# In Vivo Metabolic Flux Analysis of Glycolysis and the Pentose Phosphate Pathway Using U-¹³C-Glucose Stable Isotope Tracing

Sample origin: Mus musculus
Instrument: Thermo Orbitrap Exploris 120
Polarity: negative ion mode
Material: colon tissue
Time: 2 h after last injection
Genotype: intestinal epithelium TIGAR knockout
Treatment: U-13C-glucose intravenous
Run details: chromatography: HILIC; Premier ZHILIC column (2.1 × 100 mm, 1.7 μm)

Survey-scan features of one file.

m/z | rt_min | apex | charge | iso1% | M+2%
99.9258 | 4.02 | 4.3e5 | - | - | -
132.9002 | 4.02 | 3.0e5 | - | - | -
912.0515 | 4.02 | 2.8e5 | - | - | -
261.9423 | 4.02 | 2.5e5 | - | - | -
662.0221 | 4.02 | 2.4e5 | - | - | -
136.8917 | 4.02 | 1.6e6 | - | - | -
71.0138 | 4.02 | 1.4e6 | - | - | -
154.9442 | 4.02 | 1.1e6 | - | - | -
245.9396 | 4.02 | 5.6e5 | 1 | 22 | -
110.9544 | 4.02 | 4.1e5 | - | - | -
100.9336 | 4.02 | 3.9e5 | - | - | -
273.9422 | 4.02 | 3.8e5 | - | - | -
432.9501 | 4.02 | 3.2e5 | - | - | -
805.9987 | 4.02 | 2.8e5 | 1 | 62 | -
430.9541 | 4.03 | 1.9e6 | - | - | -
141.9602 | 4.03 | 4.9e5 | - | - | -
365.9606 | 4.03 | 4.4e5 | - | - | -
206.9222 | 4.03 | 4.0e5 | - | - | -
242.9450 | 4.03 | 2.8e5 | - | - | -
128.9649 | 4.03 | 2.5e5 | - | - | -
874.0952 | 4.03 | 2.1e6 | 1 | 27 | 35
624.0660 | 4.03 | 2.1e6 | 1 | 16 | 20
223.9326 | 4.03 | 1.6e6 | - | - | -
999.1094 | 4.03 | 6.7e5 | 1 | 39 | 41
268.0939 | 4.03 | 3.1e5 | - | - | -
429.9564 | 4.04 | 1.3e6 | - | - | -
119.9761 | 4.04 | 6.5e5 | - | - | -
431.9513 | 4.04 | 5.0e5 | - | - | -
554.9710 | 4.04 | 2.6e5 | - | - | -
755.1352 | 4.05 | 6.8e5 | 1 | 34 | 22
125.0067 | 4.05 | 2.3e6 | - | - | -
112.0517 | 4.05 | 1.6e6 | - | - | -
630.1208 | 4.05 | 1.2e6 | 1 | 19 | 26
880.1501 | 4.05 | 5.5e5 | - | - | -
81.9531 | 4.05 | 4.5e5 | - | - | -
355.0021 | 4.05 | 2.9e5 | - | - | -
270.0289 | 4.05 | 2.7e5 | - | - | -
202.0788 | 4.05 | 2.2e6 | 1 | 18 | -
505.1061 | 4.05 | 1.5e6 | 1 | 11 | 14
191.0197 | 4.05 | 1.4e6 | 1 | 18 | -
125.0045 | 4.05 | 1.3e6 | - | - | -
71.0138 | 4.05 | 1.0e6 | - | - | -
111.0088 | 4.05 | 4.4e5 | - | - | -
886.2049 | 4.05 | 4.3e5 | - | - | -
80.9652 | 4.05 | 4.0e5 | - | - | -
229.9874 | 4.06 | 1.8e6 | - | - | -
91.0504 | 4.06 | 1.3e6 | - | - | -
203.0866 | 4.06 | 1.2e6 | - | - | -
201.0710 | 4.06 | 8.0e5 | 1 | 18 | 16
636.1757 | 4.06 | 6.8e5 | - | - | -
380.0915 | 4.06 | 6.8e5 | - | - | -
133.0142 | 4.06 | 5.6e5 | - | - | -
106.9808 | 4.06 | 4.4e5 | - | - | -
511.1610 | 4.06 | 4.2e5 | - | - | -
761.1899 | 4.06 | 3.3e5 | - | - | -
185.0125 | 4.06 | 2.9e5 | - | - | -
163.0612 | 4.06 | 2.8e5 | - | - | -
892.2597 | 4.06 | 2.4e5 | - | - | -
135.0299 | 4.06 | 1.2e6 | - | - | -
101.0244 | 4.06 | 4.9e5 | - | - | -
767.2445 | 4.06 | 2.7e5 | - | - | -
134.0472 | 4.07 | 3.8e5 | - | - | -
311.9944 | 4.07 | 2.4e5 | - | - | -
72.9931 | 4.07 | 9.4e5 | - | - | -
779.3549 | 4.07 | 5.3e5 | 1 | 37 | -
140.9398 | 4.07 | 4.4e5 | - | - | -
386.1463 | 4.07 | 4.3e5 | - | - | -
436.0112 | 4.07 | 3.9e5 | - | - | -
212.0527 | 4.07 | 3.4e5 | - | - | -
147.0299 | 4.08 | 1.1e6 | - | - | -
211.0394 | 4.08 | 4.6e5 | - | - | -
648.2852 | 4.08 | 4.0e5 | 1 | 30 | -
437.0088 | 4.08 | 3.4e5 | - | - | -
100.9336 | 4.08 | 3.1e5 | - | - | -
255.0768 | 4.08 | 2.9e5 | - | - | -
392.2012 | 4.08 | 2.5e5 | - | - | -
129.0194 | 4.08 | 1.3e6 | - | - | -
179.0561 | 4.08 | 1.0e6 | - | - | -
103.0037 | 4.08 | 1.0e6 | 1 | 8 | -
139.0433 | 4.08 | 4.9e5 | - | - | -
136.0333 | 4.08 | 4.1e5 | - | - | -
287.9943 | 4.08 | 4.1e5 | - | - | -
87.0087 | 4.08 | 3.7e5 | - | - | -
261.1316 | 4.08 | 3.1e5 | - | - | -
517.2156 | 4.08 | 2.7e5 | - | - | -
442.0660 | 4.08 | 2.6e5 | - | - | -
135.0299 | 4.09 | 1.8e6 | - | - | -
209.0303 | 4.09 | 9.3e5 | - | - | -
318.0493 | 4.09 | 5.4e5 | - | - | -
443.0637 | 4.09 | 5.4e5 | - | - | -
99.0088 | 4.09 | 4.3e5 | - | - | -
165.0404 | 4.09 | 4.3e5 | - | - | -
414.1705 | 4.09 | 3.9e5 | 1 | 28 | 16
408.1157 | 4.09 | 3.9e5 | - | - | -
204.9791 | 4.09 | 3.8e5 | - | - | -
317.0514 | 4.09 | 3.4e5 | - | - | -
448.1210 | 4.09 | 2.6e5 | - | - | -
299.0876 | 4.09 | 1.6e6 | 1 | 10 | 11
293.0328 | 4.09 | 1.3e6 | 1 | 10 | 11
449.1185 | 4.09 | 5.8e5 | - | - | -
75.0088 | 4.09 | 4.8e5 | - | - | -
276.0274 | 4.09 | 2.6e5 | 1 | 20 | -
189.0881 | 4.09 | 2.6e5 | - | - | -
91.0504 | 4.09 | 2.1e6 | - | - | -
183.0663 | 4.09 | 4.0e5 | - | - | -
89.0437 | 4.10 | 2.1e6 | - | - | -
277.0588 | 4.10 | 2.2e6 | 1 | 7 | 5
271.0040 | 4.10 | 2.0e6 | 1 | 6 | 10
283.1136 | 4.10 | 2.0e6 | 1 | 9 | -
466.1236 | 4.10 | 7.1e5 | 1 | 16 | -
168.9894 | 4.10 | 4.5e5 | - | - | -
247.0009 | 4.10 | 2.5e5 | - | - | -
237.0915 | 4.10 | 2.4e5 | - | - | -
194.9059 | 4.11 | 1.6e6 | - | - | -
129.0194 | 4.11 | 1.3e6 | - | - | -
165.0404 | 4.11 | 1.1e6 | 1 | 6 | -
117.9287 | 4.11 | 7.2e5 | - | - | -
142.9986 | 4.11 | 4.1e5 | - | - | -
364.0919 | 4.11 | 4.0e5 | - | - | -
173.0092 | 4.11 | 3.9e5 | - | - | -
160.9355 | 4.11 | 3.1e5 | - | - | -
226.9965 | 4.11 | 3.0e5 | - | - | -
195.9059 | 4.11 | 2.7e5 | - | - | -
114.9341 | 4.11 | 2.7e5 | - | - | -
270.0290 | 4.11 | 2.6e5 | - | - | -
259.0129 | 4.11 | 2.6e5 | - | - | -
126.0032 | 4.11 | 1.3e6 | - | - | -
208.9850 | 4.11 | 4.0e5 | - | - | -
154.9474 | 4.11 | 3.6e5 | - | - | -
307.0670 | 4.11 | 3.6e5 | - | - | -
265.1479 | 4.11 | 3.3e5 | - | - | -
119.0170 | 4.11 | 2.9e5 | - | - | -
85.0295 | 4.11 | 2.9e5 | - | - | -
239.0772 | 4.11 | 2.6e5 | - | - | -
91.0504 | 4.12 | 1.8e6 | - | - | -
241.0917 | 4.12 | 1.8e6 | - | - | -
208.1189 | 4.12 | 1.5e6 | 1 | 10 | -
235.0368 | 4.12 | 1.2e6 | - | - | -
271.1022 | 4.12 | 1.1e6 | - | - | -
89.0437 | 4.12 | 9.5e5 | - | - | -
229.0804 | 4.12 | 9.5e5 | - | - | -
199.0698 | 4.12 | 9.4e5 | - | - | -
200.0536 | 4.12 | 9.0e5 | - | - | -
265.0474 | 4.12 | 8.9e5 | - | - | -
221.0305 | 4.12 | 4.6e5 | - | - | -
236.0209 | 4.12 | 4.5e5 | - | - | -
204.1240 | 4.12 | 3.9e5 | - | - | -
244.1017 | 4.12 | 3.7e5 | - | - | -
396.2179 | 4.12 | 2.7e5 | - | - | -
212.0652 | 4.12 | 2.1e6 | - | - | -
458.0745 | 4.12 | 1.1e6 | - | - | -
376.0714 | 4.12 | 7.9e5 | - | - | -
173.0535 | 4.12 | 6.0e5 | - | - | -
236.9769 | 4.12 | 3.9e5 | - | - | -
206.0104 | 4.13 | 1.7e6 | - | - | -
416.0528 | 4.13 | 1.6e6 | 1 | 26 | -
334.0498 | 4.13 | 1.6e6 | - | - | -
498.0557 | 4.13 | 1.4e6 | - | - | -
580.0589 | 4.13 | 1.3e6 | - | - | -
662.0619 | 4.13 | 1.3e6 | - | - | -
540.0776 | 4.13 | 1.0e6 | - | - | -
622.0808 | 4.13 | 1.0e6 | - | - | -
704.0837 | 4.13 | 8.8e5 | - | - | -
252.0466 | 4.13 | 7.4e5 | - | - | -
534.0226 | 4.13 | 6.4e5 | - | - | -
370.0165 | 4.13 | 6.3e5 | - | - | -
403.0001 | 4.13 | 5.7e5 | - | - | -
698.0283 | 4.13 | 4.8e5 | - | - | -
294.0684 | 4.13 | 4.1e5 | - | - | -
780.0315 | 4.13 | 3.7e5 | - | - | -
288.0136 | 4.13 | 3.6e5 | - | - | -
337.0598 | 4.13 | 3.0e5 | - | - | -
224.0233 | 4.13 | 2.6e6 | - | - | -
452.0197 | 4.13 | 8.1e5 | - | - | -
813.0155 | 4.13 | 7.9e5 | - | - | -
482.9799 | 4.13 | 5.5e5 | - | - | -
171.0275 | 4.13 | 5.4e5 | - | - | -
809.9956 | 4.13 | 3.5e5 | - | - | -
568.0095 | 4.13 | 3.0e5 | - | - | -
731.0123 | 4.14 | 1.4e6 | - | - | -
616.0259 | 4.14 | 6.4e5 | - | - | -
856.0783 | 4.14 | 2.7e5 | - | - | -
127.0013 | 4.14 | 9.5e5 | - | - | -
291.0075 | 4.14 | 7.9e5 | - | - | -
116.9725 | 4.14 | 4.7e5 | - | - | -
99.0063 | 4.14 | 3.8e5 | - | - | -
492.9904 | 4.14 | 3.2e5 | - | - | -
651.0087 | 4.14 | 2.9e5 | - | - | -
365.0315 | 4.14 | 1.7e6 | - | - | -
364.0602 | 4.14 | 1.1e6 | - | - | -
973.0283 | 4.14 | 7.7e5 | - | - | -
986.0115 | 4.14 | 4.9e5 | - | - | -
119.0543 | 4.14 | 4.6e5 | - | - | -
400.9839 | 4.14 | 3.2e5 | - | - | -
201.0710 | 4.15 | 2.3e6 | - | - | -
158.9391 | 4.15 | 1.3e6 | - | - | -
373.0105 | 4.15 | 7.8e5 | - | - | -
932.0266 | 4.15 | 7.7e5 | - | - | -
1014.0293 | 4.15 | 7.0e5 | - | - | -
280.9786 | 4.15 | 4.2e5 | - | - | -
446.0631 | 4.15 | 1.3e6 | - | - | -
537.0168 | 4.15 | 8.9e5 | - | - | -
963.0529 | 4.15 | 8.7e5 | - | - | -
455.0136 | 4.15 | 8.4e5 | - | - | -
692.0724 | 4.15 | 8.3e5 | - | - | -
822.0060 | 4.15 | 5.2e5 | - | - | -
552.0500 | 4.15 | 4.6e5 | - | - | -
775.0471 | 4.15 | 4.4e5 | - | - | -
285.0261 | 4.15 | 4.3e5 | - | - | -
449.0322 | 4.15 | 4.2e5 | - | - | -
209.0044 | 4.15 | 4.1e5 | - | - | -
88.6722 | 4.15 | 3.3e5 | - | - | -
88.5607 | 4.16 | 1.6e6 | - | - | -
70.4491 | 4.16 | 9.4e5 | - | - | -
529.0379 | 4.16 | 8.4e5 | - | - | -
79.5607 | 4.16 | 7.9e5 | - | - | -
97.6723 | 4.16 | 7.7e5 | - | - | -
74.0247 | 4.16 | 7.2e5 | - | - | -
106.7838 | 4.16 | 5.3e5 | - | - | -
366.0334 | 4.16 | 3.4e5 | - | - | -
610.0691 | 4.16 | 1.3e6 | - | - | -
619.0194 | 4.16 | 8.0e5 | - | - | -
448.0369 | 4.16 | 7.9e5 | - | - | -
727.9919 | 4.16 | 7.6e5 | - | - | -
920.5472 | 4.16 | 6.4e5 | - | - | -
701.0225 | 4.16 | 6.1e5 | - | - | -
606.7384 | 4.16 | 4.8e5 | - | - | -
76.2561 | 4.16 | 4.4e5 | - | - | -
740.0025 | 4.16 | 4.0e5 | - | - | -
96.7570 | 4.16 | 4.0e5 | - | - | -
225.0242 | 4.17 | 1.3e6 | - | - | -
961.5489 | 4.17 | 9.9e5 | - | - | -
1043.5516 | 4.17 | 7.2e5 | 2 | 203 | -
203.0741 | 4.17 | 6.7e5 | - | - | -
390.0338 | 4.17 | 5.3e5 | - | - | -
345.0154 | 4.17 | 4.3e5 | - | - | -
634.0564 | 4.17 | 3.9e5 | - | - | -
1002.5502 | 4.17 | 1.3e6 | - | - | -
645.9888 | 4.17 | 1.0e6 | - | - | -
718.0460 | 4.17 | 8.9e5 | - | - | -
472.0371 | 4.17 | 7.3e5 | - | - | -
977.0209 | 4.17 | 4.6e5 | - | - | -
137.7591 | 4.17 | 3.7e5 | - | - | -
117.2580 | 4.17 | 3.4e5 | - | - | -
124.0016 | 4.17 | 3.2e5 | - | - | -
158.2600 | 4.17 | 2.6e5 | - | - | -
1002.0486 | 4.18 | 2.2e6 | 1 | 27 | -
567.0063 | 4.18 | 1.8e6 | - | - | -
920.0454 | 4.18 | 1.8e6 | - | - | -
528.0664 | 4.18 | 1.3e6 | - | - | -
141.0217 | 4.18 | 1.2e6 | - | - | -
611.0407 | 4.18 | 5.9e5 | - | - | -
483.9871 | 4.18 | 5.4e5 | - | - | -
417.0366 | 4.18 | 3.7e5 | - | - | -
611.0724 | 4.18 | 3.6e5 | - | - | -
480.0005 | 4.18 | 2.8e5 | - | - | -
526.9872 | 4.18 | 2.8e5 | - | - | -
235.9789 | 4.18 | 3.8e5 | - | - | -
562.9880 | 4.19 | 9.7e5 | - | - | -
774.0753 | 4.19 | 7.1e5 | - | - | -
282.0570 | 4.19 | 6.4e5 | - | - | -
891.0254 | 4.19 | 5.7e5 | - | - | -
726.9939 | 4.19 | 5.5e5 | - | - | -
141.0206 | 4.19 | 2.3e6 | - | - | -
985.0082 | 4.19 | 1.7e6 | - | - | -
738.9995 | 4.19 | 1.5e6 | - | - | -
644.9909 | 4.19 | 8.0e5 | - | - | -
904.0088 | 4.19 | 6.8e5 | - | - | -
492.9903 | 4.19 | 5.9e5 | - | - | -
693.0437 | 4.19 | 4.9e5 | - | - | -
305.0070 | 4.19 | 4.3e5 | - | - | -
822.0059 | 4.19 | 4.2e5 | - | - | -
76.2561 | 4.19 | 3.6e5 | - | - | -
140.9990 | 4.19 | 3.3e5 | - | - | -
263.0125 | 4.19 | 2.6e5 | - | - | -
944.0072 | 4.19 | 5.5e5 | - | - | -
530.0396 | 4.19 | 2.4e5 | - | - | -
1014.5310 | 4.20 | 6.0e5 | - | - | -
509.0215 | 4.20 | 5.1e5 | - | - | -
427.0187 | 4.20 | 4.4e5 | - | - | -
973.5305 | 4.20 | 3.5e5 | - | - | -
259.0911 | 4.20 | 3.4e5 | - | - | -
808.9972 | 4.20 | 2.9e5 | - | - | -
447.0665 | 4.20 | 2.7e5 | - | - | -
279.2330 | 4.20 | 2.6e5 | - | - | -
283.0286 | 4.21 | 2.3e6 | - | - | -
821.0028 | 4.21 | 1.7e6 | - | - | -
656.9964 | 4.21 | 1.5e6 | - | - | -
485.0034 | 4.21 | 7.8e5 | - | - | -
410.9873 | 4.21 | 5.4e5 | - | - | -
732.0163 | 4.21 | 4.1e5 | - | - | -
320.9970 | 4.21 | 2.8e5 | - | - | -
91.0504 | 4.21 | 2.7e5 | - | - | -
649.0094 | 4.21 | 1.8e6 | - | - | -
895.0180 | 4.21 | 5.9e5 | - | - | -
856.0779 | 4.21 | 3.7e5 | - | - | -
217.0330 | 4.21 | 3.3e5 | - | - | -
130.0873 | 4.21 | 2.4e5 | - | - | -
480.9850 | 4.22 | 1.9e6 | - | - | -
903.0055 | 4.22 | 1.7e6 | - | - | -
89.0244 | 4.22 | 1.7e6 | - | - | -
563.9858 | 4.22 | 1.6e6 | 1 | 21 | -
398.9819 | 4.22 | 1.1e6 | - | - | -
135.0299 | 4.22 | 9.9e5 | - | - | -
316.9789 | 4.22 | 7.2e5 | - | - | -
809.9956 | 4.22 | 5.3e5 | - | - | -
821.5044 | 4.22 | 3.0e5 | - | - | -
370.0165 | 4.22 | 2.5e5 | - | - | -
317.9767 | 4.22 | 2.2e6 | - | - | -
574.9935 | 4.22 | 1.1e6 | - | - | -
441.2031 | 4.22 | 4.5e5 | - | - | -
862.0059 | 4.22 | 3.8e5 | - | - | -
1026.0106 | 4.22 | 3.6e5 | - | - | -
318.9744 | 4.22 | 3.2e5 | - | - | -
480.0007 | 4.22 | 2.6e5 | - | - | -
903.5072 | 4.22 | 2.5e5 | - | - | -
482.9797 | 4.23 | 4.5e5 | - | - | -
367.0292 | 4.23 | 2.4e5 | - | - | -
181.0288 | 4.23 | 1.9e6 | - | - | -
400.9768 | 4.23 | 3.1e5 | - | - | -
88.0404 | 4.23 | 7.2e5 | - | - | -
134.0472 | 4.23 | 3.4e5 | - | - | -
846.0400 | 4.24 | 2.0e6 | 1 | 23 | -
1010.0456 | 4.24 | 5.7e5 | 1 | 32 | -
75.7820 | 4.24 | 2.9e5 | - | - | -
546.2530 | 4.24 | 2.8e5 | - | - | -
928.0430 | 4.24 | 1.0e6 | 1 | 30 | -
145.9655 | 4.24 | 8.7e5 | - | - | -
92.0345 | 4.24 | 4.2e5 | - | - | -
952.0039 | 4.24 | 3.8e5 | - | - | -
977.0434 | 4.24 | 2.5e5 | - | - | -
731.0325 | 4.25 | 1.6e6 | 1 | 23 | 8
895.0406 | 4.25 | 5.2e5 | 1 | 30 | -
698.0282 | 4.25 | 5.1e5 | - | - | -
698.0078 | 4.25 | 4.5e5 | - | - | -
530.9816 | 4.25 | 4.3e5 | - | - | -
616.0051 | 4.25 | 4.0e5 | - | - | -
787.9984 | 4.25 | 3.5e5 | - | - | -
112.0517 | 4.25 | 2.0e6 | - | - | -
649.0295 | 4.25 | 1.9e6 | 1 | 18 | 8
567.0264 | 4.25 | 1.8e6 | 1 | 14 | 7
813.0360 | 4.25 | 1.1e6 | 1 | 27 | -
168.9893 | 4.25 | 4.7e5 | - | - | -
862.0352 | 4.25 | 3.0e5 | - | - | -
534.0020 | 4.25 | 2.7e5 | - | - | -
870.0010 | 4.25 | 2.4e5 | - | - | -
485.0234 | 4.26 | 1.7e6 | 1 | 12 | 14
403.0203 | 4.26 | 1.6e6 | 1 | 12 | 12
124.0074 | 4.26 | 1.1e6 | - | - | -
145.9655 | 4.26 | 8.8e5 | - | - | -
321.0173 | 4.26 | 4.9e5 | - | - | -
534.0221 | 4.26 | 4.5e5 | - | - | -
578.9822 | 4.26 | 4.2e5 | - | - | -
616.0247 | 4.26 | 4.1e5 | - | - | -
780.0107 | 4.26 | 3.8e5 | - | - | -
705.9951 | 4.26 | 3.6e5 | - | - | -
780.0307 | 4.26 | 3.3e5 | - | - | -
194.9641 | 4.26 | 3.2e5 | - | - | -
241.0100 | 4.26 | 2.5e5 | - | - | -
249.0527 | 4.26 | 1.0e6 | - | - | -
284.9723 | 4.26 | 4.5e5 | - | - | -
220.0261 | 4.27 | 2.7e5 | - | - | -
171.0275 | 4.27 | 5.2e5 | - | - | -
124.0074 | 4.28 | 1.4e6 | - | - | -
119.0170 | 4.28 | 6.8e5 | - | - | -
217.0330 | 4.28 | 2.7e5 | - | - | -
89.0244 | 4.28 | 2.4e6 | - | - | -
341.1089 | 4.28 | 1.6e6 | 1 | 14 | -
208.1191 | 4.28 | 1.6e6 | 1 | 9 | -
221.0307 | 4.28 | 4.3e5 | - | - | -
204.1241 | 4.28 | 3.7e5 | 1 | 21 | -
423.1120 | 4.28 | 3.3e5 | - | - | -
241.0929 | 4.29 | 2.1e6 | 1 | 11 | -
75.0088 | 4.29 | 4.7e5 | - | - | -
378.1041 | 4.29 | 2.9e5 | 1 | 19 | -
85.0043 | 4.29 | 2.5e5 | - | - | -
124.0074 | 4.29 | 1.7e6 | - | - | -
396.2180 | 4.29 | 3.0e5 | 1 | 27 | -
174.0408 | 4.30 | 6.8e5 | 1 | 10 | -
265.1479 | 4.30 | 3.9e5 | - | - | -
194.9058 | 4.30 | 6.2e5 | - | - | -
175.0248 | 4.30 | 3.2e5 | - | - | -
165.0404 | 4.30 | 2.7e5 | - | - | -
191.9838 | 4.32 | 7.5e5 | - | - | -
74.0247 | 4.33 | 4.2e5 | - | - | -
129.0194 | 4.33 | 8.1e5 | - | - | -
242.0799 | 4.33 | 2.7e5 | - | - | -
175.0248 | 4.34 | 1.1e6 | - | - | -
92.0345 | 4.34 | 3.1e5 | - | - | -
75.0088 | 4.34 | 1.0e6 | 1 | 4 | -
142.9986 | 4.34 | 3.3e5 | - | - | -
88.0404 | 4.35 | 5.0e5 | - | - | -
124.0074 | 4.35 | 9.7e5 | - | - | -
74.0247 | 4.35 | 6.2e5 | - | - | -
190.9860 | 4.35 | 2.8e5 | - | - | -
198.0496 | 4.35 | 2.6e5 | - | - | -
89.0244 | 4.36 | 2.6e6 | - | - | -
165.0404 | 4.36 | 4.7e5 | 1 | 9 | -
142.9986 | 4.36 | 4.4e5 | - | - | -
259.0129 | 4.36 | 1.9e6 | 1 | 9 | 5
